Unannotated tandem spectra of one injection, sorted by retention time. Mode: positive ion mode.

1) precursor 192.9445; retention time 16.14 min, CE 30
ms2 <- data.frame(x = c(107.9669, 135.1170, 137.0963, 175.1494),
  relInt = c(999, 44, 88, 54))

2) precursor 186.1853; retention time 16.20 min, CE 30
ms2 <- data.frame(x = c(57.0700, 100.9673, 118.9773, 119.9755, 144.9570, 154.1744, 162.9671, 163.0207, 173.7873, 181.0299, 186.1855),
  relInt = c(26, 160, 32, 52, 33, 26, 27, 113, 25, 31, 999))

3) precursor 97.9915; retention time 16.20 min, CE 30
ms2 <- data.frame(x = c(51.0064, 56.9425, 56.9651, 72.9371, 77.9990, 81.0703, 87.0046, 90.9479),
  relInt = c(112, 734, 999, 450, 522, 756, 898, 255))

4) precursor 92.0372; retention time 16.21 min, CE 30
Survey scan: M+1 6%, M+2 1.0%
ms2 <- data.frame(x = c(52.0185, 73.4415, 89.0024, 92.0372),
  relInt = c(999, 69, 346, 185))

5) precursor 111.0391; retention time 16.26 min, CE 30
ms2 <- data.frame(x = c(69.0699, 70.0655, 78.9993, 87.0045, 88.0047, 97.0098),
  relInt = c(113, 41, 167, 64, 999, 171))

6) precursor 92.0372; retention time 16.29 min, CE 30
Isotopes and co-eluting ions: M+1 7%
ms2 <- data.frame(x = c(52.0185, 64.9647, 81.8759, 89.0022, 92.0373),
  relInt = c(999, 77, 77, 368, 138))

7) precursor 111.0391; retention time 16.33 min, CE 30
ms2 <- data.frame(x = c(78.9993, 88.0047, 97.0098),
  relInt = c(200, 999, 110))

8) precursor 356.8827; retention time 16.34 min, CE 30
ms2 <- data.frame(x = c(107.9668),
  relInt = c(999))

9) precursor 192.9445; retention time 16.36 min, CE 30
ms2 <- data.frame(x = c(107.9669, 137.0959, 175.1479),
  relInt = c(999, 75, 45))

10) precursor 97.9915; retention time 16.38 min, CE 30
ms2 <- data.frame(x = c(56.9425, 56.9651, 72.9332, 72.9373, 77.9992, 81.0704, 87.0044, 90.9477),
  relInt = c(882, 999, 140, 594, 875, 909, 832, 194))

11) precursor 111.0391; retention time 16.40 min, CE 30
ms2 <- data.frame(x = c(69.0700, 78.9993, 87.0047, 88.0047, 97.0094),
  relInt = c(49, 219, 43, 999, 156))

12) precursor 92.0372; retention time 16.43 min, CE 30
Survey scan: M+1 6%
ms2 <- data.frame(x = c(52.0185, 65.0262, 65.8995, 89.0022, 92.0375),
  relInt = c(999, 128, 60, 213, 129))

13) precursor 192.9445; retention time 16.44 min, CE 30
ms2 <- data.frame(x = c(95.0856, 107.9669, 137.0962, 175.1483),
  relInt = c(44, 999, 103, 50))

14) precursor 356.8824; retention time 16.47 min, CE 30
ms2 <- data.frame(x = c(107.9668, 205.1879),
  relInt = c(999, 42))

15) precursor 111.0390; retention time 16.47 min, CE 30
ms2 <- data.frame(x = c(55.0545, 69.0702, 69.9940, 77.9993, 78.9991, 87.0047, 88.0047, 97.0099),
  relInt = c(42, 41, 51, 69, 211, 44, 999, 133))

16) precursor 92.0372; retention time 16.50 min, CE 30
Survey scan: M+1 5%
ms2 <- data.frame(x = c(52.0186, 57.0680, 65.0262, 89.0025, 92.0375),
  relInt = c(999, 52, 118, 197, 142))

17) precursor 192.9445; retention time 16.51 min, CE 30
ms2 <- data.frame(x = c(107.9670, 137.0961, 175.1484),
  relInt = c(999, 96, 63))

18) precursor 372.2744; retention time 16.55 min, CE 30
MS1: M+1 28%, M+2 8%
ms2 <- data.frame(x = c(81.0763, 107.9669, 115.9623, 268.2620, 269.2674, 277.1800),
  relInt = c(138, 260, 149, 139, 666, 999))

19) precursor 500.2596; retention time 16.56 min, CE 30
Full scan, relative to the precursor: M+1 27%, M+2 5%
ms2 <- data.frame(x = c(107.9668, 359.2579, 415.2822, 437.2640, 500.2595),
  relInt = c(999, 249, 254, 154, 499))

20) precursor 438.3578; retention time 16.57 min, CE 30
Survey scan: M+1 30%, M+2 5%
ms2 <- data.frame(x = c(89.0595, 122.9747, 243.2023, 353.2711, 357.0658, 438.3529),
  relInt = c(112, 133, 126, 135, 123, 999))

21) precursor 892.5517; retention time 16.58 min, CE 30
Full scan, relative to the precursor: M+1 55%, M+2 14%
ms2 <- data.frame(x = c(107.9669, 415.2818, 437.2644, 500.2595),
  relInt = c(375, 143, 83, 999))

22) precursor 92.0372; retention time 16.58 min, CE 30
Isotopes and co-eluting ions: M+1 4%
ms2 <- data.frame(x = c(52.0186, 66.0215, 89.0023, 92.0372),
  relInt = c(999, 77, 229, 139))

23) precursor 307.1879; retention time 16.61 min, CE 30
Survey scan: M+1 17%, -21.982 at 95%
ms2 <- data.frame(x = c(289.1798, 307.1883),
  relInt = c(13, 999))

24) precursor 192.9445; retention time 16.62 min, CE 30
ms2 <- data.frame(x = c(107.9669, 133.1016, 137.0966, 175.1478),
  relInt = c(999, 48, 114, 56))

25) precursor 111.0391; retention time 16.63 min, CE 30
ms2 <- data.frame(x = c(78.9994, 87.0043, 88.0046, 97.0096),
  relInt = c(228, 50, 999, 143))

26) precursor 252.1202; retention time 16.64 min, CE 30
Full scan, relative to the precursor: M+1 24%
ms2 <- data.frame(x = c(75.0263, 93.0369, 104.1071, 155.0855, 207.9682, 211.0941, 229.1040, 252.1194),
  relInt = c(999, 729, 46, 691, 42, 60, 152, 43))

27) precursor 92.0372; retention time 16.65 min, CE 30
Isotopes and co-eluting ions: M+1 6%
ms2 <- data.frame(x = c(52.0186, 53.1679, 54.6228, 78.2340, 79.5512, 89.0022, 92.0372),
  relInt = c(999, 65, 74, 69, 71, 361, 188))

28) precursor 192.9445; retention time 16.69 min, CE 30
ms2 <- data.frame(x = c(107.9669, 137.0963, 175.1481),
  relInt = c(999, 76, 51))

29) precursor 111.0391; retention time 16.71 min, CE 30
ms2 <- data.frame(x = c(78.9993, 88.0047, 97.0097),
  relInt = c(210, 999, 128))

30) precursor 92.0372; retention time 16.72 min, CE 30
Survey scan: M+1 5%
ms2 <- data.frame(x = c(52.0185, 65.0261, 89.0022, 92.0369),
  relInt = c(999, 103, 381, 128))

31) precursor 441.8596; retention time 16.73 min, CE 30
ms2 <- data.frame(x = c(107.9669),
  relInt = c(999))

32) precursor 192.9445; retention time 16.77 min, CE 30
ms2 <- data.frame(x = c(107.9668, 137.0966, 175.1484),
  relInt = c(999, 87, 52))

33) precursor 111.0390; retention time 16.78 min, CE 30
ms2 <- data.frame(x = c(78.9992, 88.0046, 97.0097),
  relInt = c(146, 999, 159))

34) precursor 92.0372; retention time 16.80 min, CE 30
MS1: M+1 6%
ms2 <- data.frame(x = c(52.0186, 65.0259, 89.0022, 92.0370),
  relInt = c(999, 95, 233, 164))

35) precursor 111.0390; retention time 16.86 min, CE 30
ms2 <- data.frame(x = c(78.9994, 88.0047, 97.0098),
  relInt = c(201, 999, 179))

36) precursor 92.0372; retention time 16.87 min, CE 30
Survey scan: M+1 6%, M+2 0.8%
ms2 <- data.frame(x = c(52.0185, 65.0262, 70.9400, 89.0026, 92.0373),
  relInt = c(999, 108, 57, 244, 116))

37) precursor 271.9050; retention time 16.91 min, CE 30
ms2 <- data.frame(x = c(57.4744, 71.3450, 79.3151, 107.9669, 184.8274, 213.4323, 244.6099),
  relInt = c(51, 56, 53, 999, 61, 66, 66))

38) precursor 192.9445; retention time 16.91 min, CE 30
ms2 <- data.frame(x = c(95.0860, 107.9669, 137.0963, 175.1488),
  relInt = c(45, 999, 109, 63))

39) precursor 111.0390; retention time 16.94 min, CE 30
ms2 <- data.frame(x = c(78.9992, 88.0046, 97.0097),
  relInt = c(193, 999, 145))

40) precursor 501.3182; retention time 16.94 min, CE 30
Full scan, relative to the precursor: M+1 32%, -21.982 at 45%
ms2 <- data.frame(x = c(56.0678, 107.9666, 166.0222, 179.1879, 221.1023, 322.8935, 501.3186),
  relInt = c(41, 118, 43, 39, 40, 44, 999))

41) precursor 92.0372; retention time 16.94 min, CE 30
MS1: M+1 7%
ms2 <- data.frame(x = c(52.0185, 65.0265, 79.9970, 89.0023, 92.0367),
  relInt = c(999, 69, 93, 414, 163))

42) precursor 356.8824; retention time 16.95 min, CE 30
ms2 <- data.frame(x = c(107.9669),
  relInt = c(999))

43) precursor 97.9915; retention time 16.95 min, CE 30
ms2 <- data.frame(x = c(56.9424, 56.9651, 72.9372, 77.9989, 81.0703, 87.0043),
  relInt = c(574, 874, 288, 532, 999, 553))

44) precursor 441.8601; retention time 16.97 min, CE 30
ms2 <- data.frame(x = c(100.9573, 107.9669),
  relInt = c(41, 999))

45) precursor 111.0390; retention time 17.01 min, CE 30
ms2 <- data.frame(x = c(78.9992, 87.0046, 88.0046, 97.0095),
  relInt = c(182, 44, 999, 113))

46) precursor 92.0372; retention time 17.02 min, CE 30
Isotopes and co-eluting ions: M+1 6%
ms2 <- data.frame(x = c(51.0108, 52.0186, 59.9306, 79.9970, 89.0023, 92.0373),
  relInt = c(54, 999, 64, 61, 211, 150))

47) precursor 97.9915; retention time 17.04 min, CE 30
ms2 <- data.frame(x = c(55.9346, 56.9425, 56.9650, 72.9371, 77.9991, 81.0704, 87.0046, 90.9483),
  relInt = c(161, 594, 901, 463, 933, 999, 705, 290))

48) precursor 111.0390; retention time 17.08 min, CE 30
ms2 <- data.frame(x = c(78.9992, 88.0046, 97.0096),
  relInt = c(212, 999, 155))

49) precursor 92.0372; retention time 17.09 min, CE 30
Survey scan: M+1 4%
ms2 <- data.frame(x = c(52.0185, 57.9835, 89.0025, 90.0012, 92.0373),
  relInt = c(999, 50, 295, 77, 123))

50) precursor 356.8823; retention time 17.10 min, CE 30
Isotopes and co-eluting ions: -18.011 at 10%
ms2 <- data.frame(x = c(107.9668),
  relInt = c(999))

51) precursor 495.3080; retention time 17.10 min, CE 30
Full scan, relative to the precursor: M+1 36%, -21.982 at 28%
ms2 <- data.frame(x = c(55.0318, 55.0351, 90.0859, 104.1066, 107.9665, 139.9403, 184.0710, 203.0138, 213.8620, 245.2683, 259.1744, 495.3078),
  relInt = c(27, 15, 8, 11, 18, 7, 9, 7, 10, 8, 9, 999))

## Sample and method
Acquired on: Thermo Q Exactive Orbitrap
Run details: run type: pooled QC; material: Feces; chromatography: Reversed phase; Thermo Hypersil GOLD aQ (100 x 2.1mm,1.9um)
Project: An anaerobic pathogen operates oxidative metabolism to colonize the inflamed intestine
